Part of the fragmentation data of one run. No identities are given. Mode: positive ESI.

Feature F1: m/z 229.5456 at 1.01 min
134.887 : 20
188.823 : 35
208.267 : 18
210.993 : 100
215.179 : 46

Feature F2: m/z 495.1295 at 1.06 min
182.945 : 5
200.802 : 4
230.766 : 5
242.955 : 26
260.914 : 67
278.735 : 7
320.894 : 100
335.015 : 6
340.982 : 3
362.726 : 5
375.107 : 10
381.019 : 11
398.406 : 3
400.928 : 6
407.098 : 9
421.966 : 3
435.025 : 25
459.077 : 4

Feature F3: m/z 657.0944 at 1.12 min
242.728 : 3
260.923 : 6
273.028 : 1
302.963 : 1
320.876 : 5
327.067 : 2
332.883 : 2
344.975 : 5
356.889 : 2
362.890 : 7
374.944 : 1
381.007 : 1
405.062 : 10
417.076 : 1
423.003 : 100
440.288 : 1
482.890 : 16
542.913 : 15

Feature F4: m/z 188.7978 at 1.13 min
60.014 : 14
102.037 : 2
126.928 : 2
129.989 : 31
152.965 : 3
170.807 : 100

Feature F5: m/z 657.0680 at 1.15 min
242.872 : 3
260.746 : 3
273.009 : 1
285.095 : 2
302.769 : 2
320.886 : 6
326.998 : 1
332.982 : 2
344.979 : 4
362.849 : 4
374.998 : 2
405.079 : 5
423.006 : 100
482.791 : 22
495.115 : 2
543.039 : 10

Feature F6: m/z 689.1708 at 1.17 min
242.972 : 5
261.045 : 6
320.846 : 19
332.895 : 3
357.115 : 3
365.065 : 3
404.972 : 8
406.808 : 4
423.017 : 100
452.757 : 7
482.814 : 30
527.385 : 53
543.002 : 21
556.379 : 5
568.974 : 7
593.425 : 3
616.196 : 20
628.863 : 4

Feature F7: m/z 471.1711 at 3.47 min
163.051 : 1
190.997 : 1
201.068 : 4
211.035 : 4
225.911 : 2
319.228 : 10
337.005 : 8
354.228 : 100
355.076 : 94
372.377 : 10
436.315 : 6
453.885 : 8

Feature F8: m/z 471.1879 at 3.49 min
191.087 : 7
201.143 : 4
208.070 : 5
225.899 : 4
259.955 : 1
319.046 : 5
335.933 : 2
337.116 : 14
354.160 : 100
355.097 : 74
372.158 : 6
436.210 : 4
453.316 : 3
454.176 : 1

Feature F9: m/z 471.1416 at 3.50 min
164.961 : 2
166.115 : 1
191.067 : 3
201.043 : 4
208.043 : 10
226.125 : 4
244.046 : 1
301.293 : 2
318.975 : 7
337.030 : 8
354.218 : 100
355.048 : 70
372.041 : 20
427.042 : 1
435.275 : 1
436.434 : 2
453.321 : 3
454.189 : 4

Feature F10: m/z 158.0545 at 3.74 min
79.954 : 5
112.019 : 7
115.114 : 11
140.897 : 100

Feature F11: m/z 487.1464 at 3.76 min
164.976 : 5
191.120 : 14
207.988 : 22
209.054 : 15
215.973 : 3
217.120 : 21
244.099 : 10
334.994 : 33
353.062 : 15
370.375 : 61
371.121 : 100
388.054 : 12
392.248 : 2
416.370 : 2
434.257 : 11
451.377 : 9
452.344 : 2
469.055 : 19

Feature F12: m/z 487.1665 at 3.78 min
182.189 : 2
187.050 : 3
191.022 : 13
199.059 : 2
208.050 : 20
217.155 : 15
226.065 : 2
244.082 : 10
280.143 : 3
335.019 : 26
353.105 : 24
370.455 : 67
371.179 : 100
388.010 : 11
434.130 : 8
451.176 : 10
452.081 : 4
469.045 : 7

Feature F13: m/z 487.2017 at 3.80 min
191.088 : 8
208.042 : 17
209.011 : 3
211.150 : 3
216.131 : 3
217.106 : 13
244.118 : 9
279.967 : 2
298.821 : 2
335.067 : 27
352.996 : 27
370.254 : 44
370.988 : 100
387.808 : 7
434.156 : 9
434.800 : 2
451.276 : 8
469.174 : 9

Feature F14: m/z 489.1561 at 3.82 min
183.083 : 5
209.096 : 9
217.035 : 9
218.115 : 8
245.050 : 9
336.032 : 15
354.009 : 27
355.008 : 5
370.149 : 8
371.143 : 58
372.059 : 100
372.932 : 15
434.486 : 7
435.299 : 8
452.289 : 10
453.378 : 6
470.212 : 14
471.101 : 5

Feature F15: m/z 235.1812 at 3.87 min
69.948 : 21
92.938 : 11
110.048 : 75
111.087 : 7
122.026 : 5
162.084 : 100
162.805 : 3
165.942 : 81
189.976 : 27
193.919 : 10
207.137 : 26
216.144 : 12
217.265 : 21
218.067 : 21

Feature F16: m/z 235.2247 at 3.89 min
69.967 : 13
96.949 : 9
110.016 : 78
162.092 : 100
163.193 : 7
166.155 : 6
167.134 : 7
189.972 : 18
193.920 : 3
207.060 : 46
217.072 : 18

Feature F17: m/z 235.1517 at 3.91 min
109.956 : 52
122.024 : 3
123.135 : 3
138.924 : 7
156.163 : 3
162.079 : 100
163.117 : 3
165.930 : 23
174.052 : 6
189.889 : 8
207.031 : 24
217.089 : 3

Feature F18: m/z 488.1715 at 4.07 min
183.085 : 11
190.943 : 15
208.114 : 30
217.045 : 17
243.928 : 7
280.962 : 5
298.310 : 6
335.012 : 25
353.094 : 19
370.941 : 100
375.059 : 10
389.097 : 5
399.869 : 6
434.353 : 15
451.096 : 5
452.259 : 79
469.198 : 6
470.242 : 45

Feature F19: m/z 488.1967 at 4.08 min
165.163 : 7
183.068 : 15
187.037 : 5
204.762 : 2
208.016 : 21
209.162 : 6
211.132 : 3
217.090 : 23
243.906 : 8
263.021 : 4
298.046 : 4
335.052 : 31
336.176 : 4
353.135 : 23
371.040 : 100
435.198 : 3
452.214 : 81
470.166 : 20

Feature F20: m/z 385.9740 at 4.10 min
124.940 : 7
154.991 : 6
166.112 : 8
178.963 : 28
180.168 : 6
191.007 : 18
197.093 : 5
208.093 : 16
209.051 : 18
226.035 : 6
234.018 : 8
270.103 : 9
333.032 : 8
334.937 : 5
350.009 : 11
352.931 : 55
368.183 : 14
368.904 : 100

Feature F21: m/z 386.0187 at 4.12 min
124.935 : 4
152.939 : 7
155.091 : 18
178.971 : 41
190.092 : 4
190.956 : 37
196.981 : 5
208.009 : 32
209.050 : 23
225.950 : 5
234.030 : 8
244.135 : 15
332.909 : 10
350.011 : 10
350.996 : 18
352.968 : 61
368.439 : 25
369.082 : 100

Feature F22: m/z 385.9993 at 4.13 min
125.088 : 6
152.910 : 12
154.941 : 11
179.056 : 44
190.882 : 27
197.034 : 8
208.103 : 20
209.068 : 34
225.973 : 5
232.021 : 7
244.221 : 8
269.923 : 7
332.976 : 6
350.000 : 10
351.035 : 10
352.909 : 79
368.416 : 25
369.085 : 100

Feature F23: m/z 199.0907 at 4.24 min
86.092 : 8
111.065 : 4
125.075 : 41
153.071 : 58
181.112 : 100

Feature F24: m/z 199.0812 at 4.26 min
69.982 : 5
111.067 : 4
125.070 : 32
127.886 : 4
134.984 : 3
153.100 : 64
169.116 : 4
181.063 : 100

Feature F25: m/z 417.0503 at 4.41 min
137.896 : 16
199.097 : 8
225.040 : 19
236.074 : 68
242.980 : 35
244.796 : 4
283.016 : 2
283.721 : 5
352.767 : 7
354.995 : 18
362.990 : 4
370.889 : 23
372.985 : 100
380.046 : 3
384.126 : 3
398.125 : 15
399.236 : 19

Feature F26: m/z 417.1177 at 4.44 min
137.994 : 8
181.117 : 9
199.049 : 2
207.217 : 3
225.079 : 5
236.003 : 22
243.018 : 37
273.979 : 5
301.945 : 4
355.038 : 6
370.343 : 6
371.014 : 13
372.998 : 100
399.126 : 8
408.156 : 8

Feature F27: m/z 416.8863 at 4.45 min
181.064 : 35
185.112 : 4
207.074 : 5
224.927 : 27
236.035 : 33
243.170 : 44
296.308 : 9
301.884 : 14
310.202 : 5
327.299 : 2
351.933 : 4
355.014 : 9
362.306 : 7
370.851 : 21
373.051 : 100
380.740 : 3
398.260 : 6
398.982 : 17

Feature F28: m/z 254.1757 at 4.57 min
140.049 : 1
166.150 : 7
194.091 : 100
195.113 : 55
212.178 : 1
219.150 : 1
220.042 : 5
237.201 : 12

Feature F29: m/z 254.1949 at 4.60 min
99.940 : 3
124.905 : 3
151.123 : 3
166.091 : 10
194.086 : 100
195.049 : 62
220.030 : 4
235.986 : 4
237.203 : 35

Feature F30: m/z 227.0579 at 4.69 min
70.000 : 10
83.967 : 1
115.950 : 48
180.976 : 39
209.017 : 100

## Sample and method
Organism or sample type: Streptomyces sp.
Mass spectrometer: LCQ Fleet
Time: 72 h
Medium: M8
Material: supernatant
Strain: ID38640
Project: Streptomyces sp. ID38640 with associated metabolites
MassIVE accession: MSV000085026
